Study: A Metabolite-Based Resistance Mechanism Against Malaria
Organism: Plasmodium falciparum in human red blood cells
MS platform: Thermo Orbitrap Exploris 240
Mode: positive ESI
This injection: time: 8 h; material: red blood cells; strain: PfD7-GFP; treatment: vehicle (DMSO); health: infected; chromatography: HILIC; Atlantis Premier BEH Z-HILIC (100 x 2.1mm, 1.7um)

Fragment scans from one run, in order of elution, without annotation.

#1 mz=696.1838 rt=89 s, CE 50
strong (>30%): 618.182 616.177 559.169 557.163 500.156 499.149 498.148 497.141
medium (5-30%): 617.181 559.273 558.166 485.136 484.128 483.130 482.116 469.107

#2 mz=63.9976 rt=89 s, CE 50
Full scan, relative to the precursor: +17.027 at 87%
strong (>30%): 55.804 49.548 41.267

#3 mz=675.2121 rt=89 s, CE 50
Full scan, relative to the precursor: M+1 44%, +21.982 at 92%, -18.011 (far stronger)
strong (>30%): 617.179 558.165 498.146 302.843 160.834 152.166 103.859

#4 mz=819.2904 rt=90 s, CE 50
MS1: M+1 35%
strong (>30%): 616.175 557.163 498.150 497.142
medium (5-30%): 483.127 482.125
weak (<5%): 468.104

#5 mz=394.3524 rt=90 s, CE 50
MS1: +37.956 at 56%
strong (>30%): 130.792 89.059 84.283 63.730 53.298 51.577

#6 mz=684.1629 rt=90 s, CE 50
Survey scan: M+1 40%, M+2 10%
strong (>30%): 523.148 339.469 205.682 129.009 119.412 75.298

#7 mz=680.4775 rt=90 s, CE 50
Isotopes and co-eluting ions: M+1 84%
strong (>30%): 162.140 110.941 107.316

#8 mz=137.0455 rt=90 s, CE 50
strong (>30%): 137.046
medium (5-30%): 133.564 113.705 76.286 73.980 72.760 53.785 52.945 43.085

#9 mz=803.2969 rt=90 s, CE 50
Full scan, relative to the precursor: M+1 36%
strong (>30%): 616.176 557.164 498.148 497.141
medium (5-30%): 544.521 484.416 483.125 421.328 367.353 205.208 146.088

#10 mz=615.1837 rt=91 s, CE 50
strong (>30%): 615.183 556.170 497.155 496.150
medium (5-30%): 557.163 555.167 498.149 495.145 483.131 482.131 481.126 467.108

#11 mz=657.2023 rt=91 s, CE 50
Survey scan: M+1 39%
strong (>30%): 616.175 557.163 498.153
medium (5-30%): 616.289 514.525 500.963 497.140

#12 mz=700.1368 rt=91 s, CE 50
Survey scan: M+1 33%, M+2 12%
strong (>30%): 610.144 557.166 537.114 498.149 497.141 448.759
medium (5-30%): 154.076 74.002
